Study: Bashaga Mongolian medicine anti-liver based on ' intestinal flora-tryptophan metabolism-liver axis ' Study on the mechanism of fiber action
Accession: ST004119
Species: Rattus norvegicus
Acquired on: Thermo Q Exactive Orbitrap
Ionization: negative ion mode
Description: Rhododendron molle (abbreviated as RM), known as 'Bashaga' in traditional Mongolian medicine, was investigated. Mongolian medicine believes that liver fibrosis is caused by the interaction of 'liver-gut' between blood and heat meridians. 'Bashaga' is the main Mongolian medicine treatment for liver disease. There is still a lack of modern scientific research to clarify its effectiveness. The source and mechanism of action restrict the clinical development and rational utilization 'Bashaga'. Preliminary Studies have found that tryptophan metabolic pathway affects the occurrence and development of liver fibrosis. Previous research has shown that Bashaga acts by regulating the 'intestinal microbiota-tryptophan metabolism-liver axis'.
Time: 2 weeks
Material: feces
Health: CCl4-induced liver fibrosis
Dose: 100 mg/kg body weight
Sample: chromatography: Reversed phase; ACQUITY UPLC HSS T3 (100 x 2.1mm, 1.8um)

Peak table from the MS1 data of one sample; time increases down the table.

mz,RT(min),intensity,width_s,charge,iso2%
395.2086,3.97,2.4e5,24,-,-
603.3202,3.97,2.2e5,36,-,-
435.2383,3.97,2.1e5,32,-,-
408.2239,3.97,2.0e5,21,-,-
259.1813,3.97,2.0e5,17,-,-
714.2870,3.97,2.0e5,11,-,-
301.1103,3.97,1.9e5,32,-,-
413.2548,3.97,1.9e5,32,-,-
369.1917,3.97,1.9e5,24,-,-
555.2635,3.97,1.8e5,34,-,-
555.3530,3.97,1.6e5,26,-,-
505.2810,3.97,1.5e5,43,-,-
272.1583,3.97,1.3e5,13,-,-
583.3476,3.97,1.2e5,17,-,-
373.2231,3.97,1.1e5,32,-,-
397.1685,3.97,1.0e5,22,-,-
637.2762,4.01,5.4e5,15,1,-
885.4279,4.01,5.3e5,6,-,-
687.2693,4.01,5.0e5,15,-,-
369.2280,4.01,4.1e5,71,-,-
525.3430,4.01,2.7e5,43,-,-
521.3120,4.01,2.7e5,56,-,-
431.2288,4.01,2.7e5,24,-,-
948.4232,4.01,2.4e5,9,-,-
482.2605,4.01,2.3e5,9,-,-
585.3098,4.01,2.2e5,54,-,-
553.1721,4.01,1.8e5,11,-,-
353.1967,4.01,1.7e5,39,-,-
407.2073,4.01,1.6e5,28,-,-
253.1442,4.01,1.5e5,21,-,-
599.2888,4.01,1.4e5,41,-,-
544.3123,4.01,1.2e5,26,-,-
325.1656,4.01,1.1e5,43,-,-
375.2386,4.01,1.1e5,13,-,-
537.3429,4.04,5.7e5,26,1,-
443.3124,4.04,5.7e5,9,-,-
351.2174,4.04,4.4e5,89,-,-
430.2265,4.04,3.9e5,17,-,-
424.1611,4.04,3.7e5,9,-,-
456.2712,4.04,3.6e5,9,-,-
569.2025,4.04,3.5e5,15,-,-
355.2488,4.04,3.3e5,13,-,-
550.2223,4.04,2.7e5,9,-,-
605.2975,4.04,2.1e5,13,-,-
450.2343,4.04,1.9e5,24,-,-
228.0744,4.04,1.6e5,30,-,-
493.2803,4.04,1.6e5,52,-,-
402.2215,4.04,1.2e5,22,-,-
197.1174,4.04,1.1e5,9,-,-
385.1325,4.08,5.2e5,9,-,-
301.2017,4.08,4.2e5,19,-,-
155.1066,4.08,4.0e5,9,-,-
689.2855,4.08,3.3e5,11,-,-
661.2494,4.08,2.8e5,11,-,-
451.2003,4.08,2.7e5,34,-,-
555.2245,4.08,2.3e5,24,-,-
457.1903,4.08,2.3e5,28,-,-
376.1036,4.08,2.0e5,11,-,-
553.3742,4.08,1.3e5,28,-,-
267.1600,4.12,4.8e5,24,-,-
615.2445,4.12,4.4e5,15,1,-
483.2057,4.12,4.3e5,41,1,-
523.3273,4.12,4.1e5,60,-,-
635.2596,4.12,4.0e5,15,-,-
363.2385,4.12,3.7e5,11,-,-
569.2790,4.12,3.3e5,15,-,-
309.1342,4.12,3.1e5,13,-,-
597.1973,4.12,2.9e5,11,-,-
413.1636,4.12,2.7e5,56,-,-
631.2758,4.12,2.5e5,9,-,-
393.2644,4.12,2.3e5,19,-,-
419.3123,4.12,1.7e5,15,-,-
549.3064,4.12,1.6e5,32,-,-
438.2705,4.12,1.5e5,17,-,-
313.2019,4.12,1.3e5,17,-,-
423.2407,4.12,1.3e5,22,-,-
461.2751,4.12,8.5e4,13,-,-
353.2331,4.15,4.8e5,19,1,-
558.3098,4.15,4.2e5,11,-,-
631.2390,4.15,3.7e5,24,-,-
575.3014,4.15,3.5e5,11,-,-
183.1017,4.15,2.8e5,11,-,-
455.1383,4.15,2.7e5,9,-,-
409.2593,4.15,2.5e5,32,-,-
371.2551,4.15,2.1e5,9,-,-
255.1598,4.15,2.0e5,22,-,-
440.2740,4.15,1.7e5,30,-,-
484.2554,4.15,1.4e5,15,-,-
323.1245,4.15,1.3e5,22,-,-
371.1531,4.15,1.1e5,32,-,-
571.2926,4.15,9.7e4,28,-,-
223.0945,4.19,3.6e5,9,-,-
407.2441,4.19,2.2e5,26,-,-
443.1740,4.19,2.2e5,22,-,-
343.1196,4.19,2.1e5,47,-,-
295.1547,4.19,1.8e5,30,-,-
371.2071,4.19,1.2e5,45,-,-
519.3327,4.22,5.7e5,22,1,-
401.2540,4.22,3.2e5,15,-,-
597.2733,4.22,3.1e5,9,-,-
269.1757,4.22,3.1e5,11,-,-
553.2088,4.22,2.9e5,15,-,-
543.2628,4.22,2.2e5,47,-,-
839.3122,4.22,2.1e5,9,-,-
519.2960,4.22,1.2e5,45,-,-
481.1900,4.22,1.1e5,15,-,-
613.2281,4.26,4.3e5,13,1,-
239.0920,4.26,2.8e5,13,-,-
399.1844,4.26,2.7e5,9,-,-
355.2124,4.26,1.6e5,39,-,-
311.1863,4.26,1.4e5,43,-,-
479.2648,4.26,8.9e4,24,-,-
486.2706,4.30,5.2e5,13,1,-
477.2856,4.30,4.6e5,39,-,-
433.2589,4.30,4.5e5,19,1,-
491.2630,4.30,3.2e5,13,-,-
213.1125,4.30,2.7e5,15,-,-
357.0801,4.30,2.6e5,9,-,-
445.3281,4.30,2.1e5,11,-,-
466.2655,4.30,1.9e5,9,-,-
809.3002,4.30,1.8e5,13,-,-
831.5614,4.30,1.8e5,19,1,-
360.1451,4.30,1.4e5,11,-,-
492.3045,4.30,1.3e5,35,-,-
535.3275,4.33,4.7e5,15,1,-
583.2178,4.33,4.0e5,11,-,-
401.2330,4.33,2.8e5,24,-,-
379.1763,4.33,2.5e5,13,-,-
385.0927,4.33,2.3e5,9,-,-
408.2241,4.33,1.8e5,11,-,-
417.2493,4.33,1.7e5,11,-,-
471.2406,4.33,1.4e5,15,-,-
567.1870,4.33,1.4e5,24,-,-
247.1008,4.33,1.4e5,9,-,-
415.2335,4.33,1.3e5,28,-,-
419.1718,4.33,1.2e5,15,-,-
425.2545,4.33,1.1e5,50,-,-
435.2748,4.37,4.5e5,13,1,-
514.2838,4.37,4.1e5,9,-,-
467.2313,4.37,3.1e5,11,-,-
393.2281,4.37,2.9e5,69,-,-
520.3266,4.37,2.9e5,6,-,-
464.2186,4.37,2.6e5,9,-,-
481.2799,4.37,1.9e5,13,-,-
539.3587,4.37,1.9e5,56,-,-
421.2259,4.37,1.7e5,24,-,-
495.2601,4.37,1.6e5,9,-,-
427.1789,4.37,1.6e5,24,-,-
541.2832,4.37,1.3e5,43,-,-
399.1472,4.37,9.5e4,9,-,-
365.1627,4.37,9.3e4,22,-,-
467.3008,4.37,8.7e4,13,-,-
429.1945,4.40,4.6e5,11,-,-
493.3170,4.40,4.3e5,52,1,-
491.3013,4.40,3.7e5,43,-,-
425.3024,4.40,3.6e5,13,-,-
347.1507,4.40,2.7e5,15,-,-
537.1763,4.40,2.5e5,22,-,-
467.2107,4.40,2.2e5,34,-,-
429.2308,4.40,2.2e5,9,-,-
403.2155,4.40,2.0e5,13,-,-
569.3689,4.40,1.8e5,39,-,-
449.2901,4.40,1.8e5,22,-,-
501.2851,4.40,1.6e5,13,-,-
465.2488,4.40,1.4e5,47,-,-
436.2550,4.40,1.3e5,26,-,-
462.2944,4.40,1.3e5,37,-,-
391.2126,4.40,1.3e5,24,-,-
309.1705,4.40,1.1e5,28,-,-
573.3092,4.40,7.6e4,22,-,-
429.3329,4.44,5.2e5,11,-,-
555.2991,4.44,5.1e5,13,-,-
507.2045,4.44,4.1e5,9,-,-
492.2573,4.44,3.3e5,9,-,-
813.4636,4.44,2.0e5,9,-,-
767.4573,4.44,1.9e5,9,-,-
469.2609,4.44,1.8e5,28,-,-
372.2385,4.44,1.0e5,11,-,-
526.3023,4.44,9.8e4,13,-,-
551.1920,4.44,9.5e4,15,-,-
517.0982,4.48,4.5e5,9,-,-
193.0896,4.48,2.1e5,9,-,-
468.2591,4.48,2.0e5,9,-,-
407.2513,4.48,1.7e5,9,-,-
587.3248,4.48,1.5e5,58,-,-
354.2365,4.48,1.1e5,26,-,-
101.8197,4.48,9.9e4,9,-,-
837.2942,4.48,9.4e4,11,-,-
149.9933,4.48,8.1e4,15,-,-
497.3482,4.51,4.4e5,13,1,-
403.1400,4.51,2.6e5,11,-,-
277.1079,4.51,2.5e5,13,-,-
609.3282,4.51,2.1e5,17,-,-
539.2676,4.51,2.0e5,43,-,-
471.2760,4.51,1.5e5,13,-,-
751.2305,4.51,1.0e5,13,-,-
349.1680,4.51,9.2e4,37,-,-
484.2550,4.51,9.1e4,11,-,-
383.2436,4.51,7.6e4,15,-,-
461.2906,4.55,5.5e5,33,-,-
347.1860,4.55,3.7e5,13,-,-
316.1165,4.55,2.7e5,20,2,-
473.2552,4.55,2.3e5,30,-,-
278.6062,4.55,1.6e5,24,-,-
333.1375,4.55,1.2e5,15,-,-
463.2701,4.55,1.1e5,24,-,-
807.2854,4.55,9.2e4,24,-,-
553.2476,4.55,7.9e4,33,-,-
451.2156,4.55,7.8e4,11,-,-
224.9082,4.55,7.1e4,11,-,-
527.3581,4.55,5.4e4,48,-,-
473.2906,4.59,4.8e5,39,1,-
448.3059,4.59,4.7e5,9,-,-
505.3172,4.59,4.5e5,26,1,-
613.2179,4.59,3.2e5,9,-,-
465.2861,4.59,2.4e5,11,-,-
447.2748,4.59,1.7e5,37,-,-
520.3367,4.59,1.5e5,13,-,-
537.3789,4.59,1.5e5,17,-,-
259.1816,4.59,1.4e5,9,-,-
525.2519,4.59,1.4e5,26,-,-
214.1441,4.59,1.1e5,11,-,-
487.3423,4.62,3.7e5,9,1,-
331.1219,4.62,2.9e5,11,-,-
435.2875,4.62,2.7e5,15,-,-
183.1381,4.62,2.5e5,9,-,-
837.5482,4.62,2.5e5,13,-,-
489.2858,4.62,2.2e5,58,-,-
445.1138,4.62,1.7e5,9,-,-
531.2974,4.62,1.6e5,30,-,-
361.1657,4.62,1.3e5,17,-,-
335.1864,4.62,1.2e5,9,-,-
568.2659,4.62,1.1e5,13,-,-
374.1043,4.62,1.1e5,13,-,-
441.1940,4.62,9.9e4,17,-,-
439.1793,4.62,9.5e4,20,-,-
521.2587,4.62,8.7e4,13,-,-
367.1768,4.62,8.1e4,26,-,-
327.1235,4.66,5.6e5,9,-,-
371.2436,4.66,5.6e5,26,1,-
390.1193,4.66,5.2e5,7,-,-
553.2106,4.66,5.2e5,11,1,-
377.1998,4.66,3.6e5,20,1,-
419.2108,4.66,2.8e5,13,-,-
395.2436,4.66,2.5e5,67,-,-
537.2534,4.66,2.2e5,13,-,-
523.2728,4.66,2.1e5,9,-,-
293.1392,4.66,2.1e5,9,-,-
813.5511,4.66,1.9e5,11,-,-
357.2279,4.66,1.9e5,20,-,-
451.3054,4.66,1.8e5,9,-,-
505.3536,4.66,1.7e5,9,-,-
529.2831,4.66,1.6e5,28,-,-
226.8006,4.66,1.4e5,61,-,-
417.2495,4.66,1.4e5,15,-,-
559.3064,4.66,1.3e5,13,-,-
617.2977,4.66,1.3e5,13,-,-
496.3356,4.66,1.2e5,41,-,-
529.3378,4.66,1.2e5,54,-,-
580.3122,4.66,1.2e5,13,-,-
583.2142,4.66,1.1e5,15,-,-
524.2863,4.66,1.1e5,17,-,-
499.2367,4.66,1.0e5,15,-,-
449.1999,4.66,8.2e4,28,-,-
407.1564,4.66,6.8e4,13,-,-
491.1192,4.69,5.1e5,9,-,-
345.1372,4.69,2.5e5,11,-,-
533.3116,4.69,1.8e5,78,-,-
540.3003,4.69,1.3e5,11,-,-
611.2122,4.69,1.1e5,17,-,-
550.3012,4.69,9.6e4,22,-,-
434.2393,4.69,8.0e4,11,-,-
941.5097,4.73,4.3e5,9,1,-
542.3153,4.73,2.7e5,20,-,-
525.2888,4.73,1.8e5,17,-,-
433.2226,4.73,1.0e5,33,-,-
545.3136,4.73,7.3e4,50,-,-
571.3483,4.73,6.6e4,17,-,-
419.2801,4.77,2.8e5,28,1,-
379.2488,4.77,2.5e5,11,-,-
437.3023,4.77,2.1e5,9,-,-
547.2940,4.77,2.0e5,17,-,-
509.3480,4.77,1.9e5,61,-,-
403.1893,4.77,1.3e5,9,-,-
329.1060,4.77,8.9e4,11,-,-
581.2024,4.77,7.4e4,13,-,-
373.1688,4.80,5.0e5,20,1,-
459.2749,4.80,3.3e5,13,1,-
224.8028,4.80,2.3e5,67,-,-
482.2868,4.80,1.6e5,11,-,-
535.2732,4.80,1.5e5,24,-,-
652.2763,4.80,1.4e5,11,-,-
510.2523,4.80,1.1e5,30,-,-
473.2753,4.80,9.1e4,37,-,-
491.2642,4.80,8.0e4,20,-,-
465.1947,4.80,7.7e4,28,-,-
369.0909,4.84,4.9e5,9,-,-
211.1332,4.84,4.6e5,9,-,-
588.3147,4.84,3.9e5,11,-,-
571.3249,4.84,3.7e5,11,-,-
359.2801,4.84,3.5e5,13,-,-
566.2862,4.84,3.4e5,20,-,-
346.0592,4.84,3.1e5,9,-,-
167.1431,4.84,3.0e5,9,-,-
329.0690,4.84,3.0e5,6,-,-
399.2372,4.84,2.0e5,37,-,-
321.1703,4.84,2.0e5,13,-,-
316.6362,4.84,1.8e5,17,-,-
417.2641,4.84,1.8e5,46,-,-
685.2506,4.84,1.4e5,11,-,-
421.2231,4.84,1.2e5,6,-,-
472.2448,4.84,1.1e5,28,-,-
375.2175,4.84,1.0e5,15,-,-
649.2658,4.84,9.1e4,19,-,-
669.2593,4.84,9.0e4,9,-,-
385.1683,4.84,7.4e4,26,-,-
508.3353,4.84,6.9e4,63,-,-
543.3120,4.87,4.3e5,11,1,-
507.2727,4.87,2.9e5,22,-,-
299.1861,4.87,2.8e5,17,-,-
379.2126,4.87,2.4e5,13,-,-
462.3220,4.87,1.8e5,33,-,-
393.2644,4.87,1.7e5,11,-,-
394.2441,4.87,1.6e5,15,-,-
559.3478,4.87,1.1e5,24,-,-
395.2076,4.87,8.5e4,24,-,-
345.1707,4.87,8.1e4,9,-,-
371.1530,4.87,7.2e4,15,-,-
257.0816,4.91,4.7e5,9,-,-
335.2226,4.91,4.3e5,13,-,-
253.1441,4.91,3.4e5,35,-,-
325.2016,4.91,3.1e5,33,-,-
552.3178,4.91,1.8e5,15,-,-
479.0980,4.91,1.7e5,11,-,-
333.2069,4.91,1.6e5,9,-,-
593.3336,4.91,1.1e5,35,-,-
515.3011,4.95,4.7e5,37,1,-
911.4999,4.95,2.3e5,7,-,-
539.2291,4.95,1.1e5,9,-,-
513.2514,4.95,9.1e4,9,-,-
363.2539,4.95,9.0e4,13,-,-
475.2677,4.98,5.6e5,13,1,-
551.3031,4.98,4.5e5,24,-,-
391.2488,4.98,3.8e5,13,-,-
553.2102,4.98,3.8e5,11,1,-
815.5667,4.98,2.7e5,9,1,-
361.2023,4.98,1.7e5,17,-,-
286.6219,4.98,1.7e5,17,-,-
397.1680,4.98,1.6e5,41,-,-
401.1997,4.98,1.6e5,13,-,-
470.2740,4.98,1.3e5,13,-,-
369.1371,4.98,1.2e5,9,-,-
357.1341,4.98,1.0e5,9,-,-
271.6166,4.98,1.0e5,15,-,-
415.2337,4.98,9.1e4,7,-,-
515.3214,4.98,7.9e4,20,-,-
549.2880,4.98,7.6e4,13,-,-
549.2523,4.98,6.0e4,15,-,-
856.4759,4.98,5.9e4,13,-,-
467.3275,4.98,5.4e4,28,-,-
547.3275,5.02,1.7e5,9,-,-
443.2560,5.02,1.3e5,13,-,-
520.3352,5.02,7.9e4,11,-,-
569.2775,5.02,5.2e4,28,-,-
441.2852,5.02,5.0e4,41,-,-
337.2019,5.06,2.1e5,13,-,-
611.3443,5.06,1.9e5,24,1,-
293.1392,5.06,1.9e5,9,-,-
429.2641,5.06,1.7e5,7,-,-
478.3254,5.06,1.7e5,39,-,-
280.6220,5.06,1.6e5,17,2,-
349.2380,5.06,1.4e5,9,-,-
492.2581,5.06,1.3e5,15,-,-
440.2107,5.06,1.2e5,9,-,-
228.1599,5.06,1.2e5,9,-,-
507.2041,5.06,1.1e5,7,-,-
305.1756,5.06,5.9e4,26,-,-
467.3010,5.06,5.2e4,17,-,-
158.9774,5.06,4.8e4,11,-,-
539.3041,5.09,4.7e5,30,-,-
323.1530,5.09,2.5e5,17,-,-
285.2069,5.09,2.3e5,9,-,-
331.1553,5.09,1.5e5,15,-,-
433.2954,5.09,1.3e5,20,-,-
376.2967,5.09,1.3e5,9,-,-
401.2326,5.09,1.0e5,15,-,-
352.2209,5.09,1.0e5,13,-,-
257.1756,5.09,8.6e4,9,-,-
381.2644,5.09,8.2e4,9,-,-
339.2173,5.09,7.9e4,26,-,-
420.2290,5.13,3.8e5,7,-,-
479.3378,5.13,2.0e5,28,1,-
466.2335,5.13,1.1e5,9,-,-
307.1912,5.13,9.9e4,15,-,-
511.3632,5.13,7.0e4,46,-,-
343.1184,5.13,5.9e4,9,-,-
514.3385,5.13,5.0e4,20,-,-
468.2600,5.13,4.0e4,11,-,-
431.2433,5.16,2.6e5,11,1,-
471.2755,5.16,2.2e5,13,-,-
